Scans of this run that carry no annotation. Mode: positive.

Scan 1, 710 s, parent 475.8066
  89.0552=85
  121.0629=73
  133.0805=49
  134.0867=53
  166.0908=97
  233.1947=43
  243.1483=46
  260.1712=42
  411.7344=41
  467.2922=100

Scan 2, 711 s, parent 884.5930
  89.0534=6
  133.0814=7
  184.8907=4
  233.1902=10
  277.2188=6
  713.4453=8
  867.5662=11
  868.5370=3
  868.5844=6
  884.5972=100

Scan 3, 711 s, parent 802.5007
  155.0657=5
  218.0744=3
  243.1185=3
  246.1012=2
  311.2954=5
  375.1960=3
  551.3076=3
  567.3089=2
  798.5530=10
  802.5015=100

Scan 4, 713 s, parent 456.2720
  89.0551=11
  113.1330=7
  133.0841=7
  144.0730=5
  188.1028=9
  221.1396=6
  389.2196=10
  445.2848=9
  453.7903=5
  456.2706=100

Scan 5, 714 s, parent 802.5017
  184.0677=2
  375.1980=4
  551.3104=2
  567.2973=3
  581.3466=2
  669.4060=3
  781.5316=2
  798.5385=8
  799.5487=3
  802.5009=100

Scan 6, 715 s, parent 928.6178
  89.0557=21
  233.1957=15
  275.2282=13
  277.2199=29
  435.2364=13
  455.9556=13
  757.4776=41
  758.4794=17
  926.6476=14
  928.6257=100

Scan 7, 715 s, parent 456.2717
  89.0459=6
  113.1290=9
  177.1094=10
  351.2034=7
  389.2192=14
  389.7147=10
  394.2077=6
  445.2787=20
  453.2576=7
  456.2678=100

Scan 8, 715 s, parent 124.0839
  123.0882=9
  123.9603=20
  124.0840=100

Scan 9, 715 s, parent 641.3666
  89.0572=4
  121.0567=4
  184.8842=4
  208.1260=4
  371.8809=4
  425.6983=3
  428.2473=3
  581.3340=3
  639.3790=29
  641.3713=100

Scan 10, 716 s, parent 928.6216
  89.0571=23
  133.0862=21
  149.0965=12
  233.1855=18
  263.1438=11
  277.2162=25
  426.7508=10
  757.4791=26
  758.4810=10
  928.6241=100

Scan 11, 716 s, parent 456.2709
  89.0545=18
  133.0802=12
  134.0873=11
  144.0770=21
  188.1009=14
  210.1289=11
  389.7145=13
  445.2874=16
  453.3576=13
  456.2707=100

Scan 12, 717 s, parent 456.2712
  89.0552=9
  133.0818=7
  144.0838=7
  232.1304=12
  282.1826=8
  304.6954=9
  389.2141=11
  390.2140=7
  445.7715=7
  456.2700=100

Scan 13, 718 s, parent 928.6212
  89.0493=15
  133.0819=27
  233.1926=30
  234.1962=12
  277.2178=16
  652.9370=13
  757.4767=35
  758.4782=16
  924.0126=15
  928.6222=100

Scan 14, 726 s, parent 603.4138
  89.0552=73
  91.0716=18
  133.0814=28
  175.0971=19
  177.1098=31
  233.1960=31
  265.1617=23
  277.2186=47
  491.2856=33
  603.4152=100

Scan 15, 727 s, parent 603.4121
  89.0547=33
  121.0629=16
  133.0840=19
  135.1123=11
  194.9892=9
  277.2169=33
  321.2390=10
  491.2812=17
  589.3836=9
  603.4150=100

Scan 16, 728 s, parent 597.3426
  161.1125=2
  195.0714=2
  261.1313=2
  315.1351=2
  389.1909=3
  516.2798=2
  579.3433=2
  595.3016=4
  595.3473=24
  597.3443=100

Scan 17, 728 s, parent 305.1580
  80.9488=7
  105.0669=4
  138.9070=6
  162.9049=5
  209.8697=7
  242.8434=5
  274.8823=4
  303.1033=5
  303.1403=11
  305.1566=100

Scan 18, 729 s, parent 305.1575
  113.0531=9
  120.0792=5
  162.9058=4
  163.9090=3
  243.1172=4
  305.1589=100

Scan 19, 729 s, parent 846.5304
  155.0677=5
  243.1189=4
  246.1081=6
  507.2690=4
  523.2717=6
  567.3088=6
  842.5686=14
  843.5709=6
  844.5689=5
  846.5273=100

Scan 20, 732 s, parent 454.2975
  80.0490=12
  89.0554=24
  113.1299=28
  171.0616=19
  252.0889=13
  407.2729=13
  445.2863=26
  445.7707=20
  451.2916=100
  452.2912=45

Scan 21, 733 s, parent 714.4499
  133.0832=2
  199.0919=3
  287.1473=3
  303.1418=2
  463.2524=2
  641.3448=3
  710.5055=2
  711.4340=2
  711.4987=4
  714.4486=100

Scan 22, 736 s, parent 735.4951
  87.0420=39
  89.0566=63
  133.0867=33
  233.1940=100
  265.1714=43
  494.3311=34
  669.4186=57
  670.4328=56
  733.4243=33
  735.4946=97

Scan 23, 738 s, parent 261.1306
  90.9707=6
  217.0372=6
  231.0962=9
  233.9313=3
  238.8200=6
  261.1277=100

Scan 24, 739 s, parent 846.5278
  199.0965=6
  262.1036=4
  287.1472=4
  449.2808=4
  507.2765=4
  773.4406=5
  808.0043=6
  842.5737=18
  843.5837=5
  846.5242=100

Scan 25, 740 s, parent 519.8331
  89.0588=38
  133.0844=63
  165.0907=36
  232.1351=45
  233.1912=57
  259.2049=36
  277.2153=43
  452.7739=59
  503.3064=100
  517.3623=46

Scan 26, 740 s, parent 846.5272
  133.0857=4
  278.2235=4
  331.1719=4
  595.3295=4
  611.3148=5
  713.4678=7
  807.9946=4
  842.5757=17
  843.5815=8
  846.5292=100

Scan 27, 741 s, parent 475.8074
  113.1328=46
  121.0624=51
  133.0820=34
  177.1108=74
  210.1123=33
  304.6946=38
  408.7502=50
  411.2373=100
  411.7416=32
  467.2989=35

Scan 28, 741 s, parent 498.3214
  89.0556=10
  165.0905=6
  166.0892=8
  233.1893=8
  277.2144=11
  486.8300=11
  489.3056=12
  495.2497=6
  495.3201=100
  496.3241=22

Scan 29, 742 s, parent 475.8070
  89.0563=100
  113.1278=40
  121.0619=28
  133.0838=48
  177.1131=40
  188.1016=28
  232.1299=52
  407.2079=28
  409.2299=31
  459.2826=31

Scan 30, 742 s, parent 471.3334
  89.0543=45
  113.1331=35
  133.0871=47
  165.0918=42
  177.1101=35
  209.1184=37
  233.1903=27
  277.2153=39
  359.2109=72
  471.3357=100

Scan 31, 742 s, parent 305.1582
  113.0568=4
  148.9711=2
  163.9035=3
  186.9500=3
  212.2359=5
  222.8631=3
  264.8325=2
  303.1396=5
  305.1584=100

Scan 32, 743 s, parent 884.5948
  89.0554=13
  133.0846=10
  150.0643=5
  233.1908=11
  234.1959=8
  277.2170=6
  713.4406=23
  714.4500=8
  867.5634=8
  884.5989=100

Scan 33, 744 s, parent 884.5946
  89.0555=6
  133.0833=4
  221.1360=5
  233.1901=12
  277.2169=8
  713.4478=13
  714.4462=8
  867.5677=8
  868.5825=4
  884.5927=100

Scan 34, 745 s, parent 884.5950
  89.0559=6
  133.0821=6
  177.1229=4
  233.1897=6
  277.2196=5
  713.4454=16
  714.4414=8
  867.5634=7
  868.5750=7
  884.5942=100

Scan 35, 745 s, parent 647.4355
  87.0392=31
  133.0814=63
  177.1110=44
  233.1878=94
  265.1641=61
  278.2135=35
  321.2510=81
  581.3657=93
  644.3588=39
  647.4437=100

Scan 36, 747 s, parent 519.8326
  89.0565=71
  133.0840=86
  177.1145=100
  210.1160=85
  304.2022=56
  503.3044=94
  508.8425=84
  517.3420=79
  517.3726=61
  519.8360=76

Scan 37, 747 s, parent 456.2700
  121.0625=9
  133.0829=8
  166.0885=8
  188.1120=11
  239.1506=8
  244.1219=6
  303.1312=7
  389.2243=8
  389.7277=6
  456.2720=100

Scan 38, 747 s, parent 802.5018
  133.0818=3
  155.0658=2
  277.2154=3
  331.1711=2
  435.2260=3
  463.2610=4
  798.5522=9
  799.5538=7
  800.5553=3
  802.5015=100

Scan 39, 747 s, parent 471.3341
  89.0550=58
  121.0635=48
  131.0695=27
  133.0859=42
  165.0900=33
  233.1841=42
  277.2187=39
  315.1788=52
  359.2043=100
  471.3356=100

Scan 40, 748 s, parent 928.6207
  121.0609=13
  233.1891=26
  234.1917=10
  277.2154=14
  397.2428=10
  713.4774=12
  757.4780=36
  758.4731=17
  911.5847=20
  928.6201=100

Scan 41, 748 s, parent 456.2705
  89.0560=14
  153.0048=7
  166.0897=12
  209.1175=7
  215.0890=7
  326.2163=7
  445.2774=7
  453.2250=9
  453.2649=8
  456.2690=100

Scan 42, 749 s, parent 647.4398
  89.0569=28
  133.0829=36
  165.0953=16
  233.1818=17
  277.2179=70
  581.3668=24
  603.4067=29
  604.4138=18
  644.3785=19
  647.4462=100

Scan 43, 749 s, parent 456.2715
  121.0616=8
  165.0896=9
  210.8900=7
  315.1818=7
  331.1725=12
  389.2223=12
  445.2685=12
  451.2349=11
  453.3025=8
  456.2686=100

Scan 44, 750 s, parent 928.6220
  133.0845=29
  147.0742=11
  233.1876=22
  277.2135=13
  757.4705=67
  758.4694=22
  759.4634=9
  759.4991=12
  911.5792=11
  928.6213=100

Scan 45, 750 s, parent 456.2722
  165.0928=11
  177.1106=9
  233.1953=10
  254.1692=12
  289.1619=10
  304.6971=10
  367.2505=12
  389.2220=28
  419.2244=10
  456.2718=100

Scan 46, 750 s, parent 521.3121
  89.0553=17
  134.0906=20
  188.1057=14
  210.1143=19
  233.1914=15
  304.7046=15
  326.7074=13
  503.3021=51
  511.3144=26
  521.3043=100

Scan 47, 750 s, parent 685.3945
  121.0676=2
  135.0178=2
  279.0945=2
  284.8097=3
  293.0369=2
  525.3293=2
  526.7342=2
  625.3831=3
  683.4002=12
  685.3984=100

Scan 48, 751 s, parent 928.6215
  87.0390=6
  133.0837=12
  233.1898=17
  277.2118=6
  713.4656=8
  757.4715=59
  758.4789=16
  759.4869=6
  911.5945=20
  928.6193=100

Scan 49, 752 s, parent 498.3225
  133.0818=9
  177.1112=7
  221.1380=6
  233.1898=6
  431.2672=7
  487.3111=7
  494.3131=6
  495.3221=100
  496.3257=24
  498.3223=9

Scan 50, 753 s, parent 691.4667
  89.0547=91
  121.0630=40
  133.0826=35
  149.0930=43
  177.1109=39
  233.1906=55
  277.2172=100
  493.3149=28
  625.4050=39
  691.4695=87

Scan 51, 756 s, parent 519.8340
  89.0535=82
  121.0654=42
  133.0814=72
  177.1086=91
  210.1174=41
  232.1383=63
  277.2025=42
  452.7755=48
  517.3551=100
  519.8298=68

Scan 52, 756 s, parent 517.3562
  89.0556=48
  133.0838=70
  277.2162=79
  295.6931=30
  359.2018=28
  403.2341=40
  452.7779=30
  511.3247=34
  515.3646=100
  517.3579=54

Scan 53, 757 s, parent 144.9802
  121.9631=100
  122.9678=3
  123.9622=8
  131.9581=11
  132.9573=1
  144.9811=29

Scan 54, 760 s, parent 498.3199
  133.0797=9
  184.8886=5
  188.1012=6
  209.1194=6
  254.1358=5
  431.2609=6
  433.2543=6
  494.3207=5
  495.3213=100
  496.3239=28

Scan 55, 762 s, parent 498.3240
  89.0555=8
  121.0630=5
  133.0817=5
  233.1918=5
  433.2456=8
  489.3078=6
  489.8101=5
  495.2391=6
  495.3215=100
  496.3268=21

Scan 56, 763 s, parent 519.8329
  89.0557=100
  133.0820=92
  134.0849=65
  177.1125=50
  190.8968=61
  348.2138=45
  508.8454=62
  511.3216=73
  517.3649=46
  519.8304=49

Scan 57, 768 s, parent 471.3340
  89.0551=33
  133.0851=60
  147.0790=22
  165.0892=42
  221.1353=32
  233.1923=27
  315.1780=29
  359.2099=53
  408.7560=38
  471.3367=100

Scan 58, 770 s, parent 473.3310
  89.0547=100
  165.0891=58
  177.1148=52
  277.2219=37
  359.2105=65
  409.2505=28
  459.2737=29
  464.8162=31
  471.3380=53
  473.3262=35

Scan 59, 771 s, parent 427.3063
  89.0558=22
  121.0694=15
  133.0819=36
  165.0925=27
  209.1238=21
  271.1558=14
  315.1783=100
  369.0592=15
  397.7626=15
  427.3087=74

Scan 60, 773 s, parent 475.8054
  89.0548=61
  165.0870=34
  166.0898=50
  177.1101=65
  408.7555=42
  411.2258=43
  415.2581=32
  459.2809=100
  467.7982=36
  475.8086=47

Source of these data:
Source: Citrus sinensis
MS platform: maXis 4G
Study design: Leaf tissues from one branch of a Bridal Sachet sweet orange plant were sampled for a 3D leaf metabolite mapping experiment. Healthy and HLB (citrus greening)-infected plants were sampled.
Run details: material: leaf; extract: ethanol (100%)
Title: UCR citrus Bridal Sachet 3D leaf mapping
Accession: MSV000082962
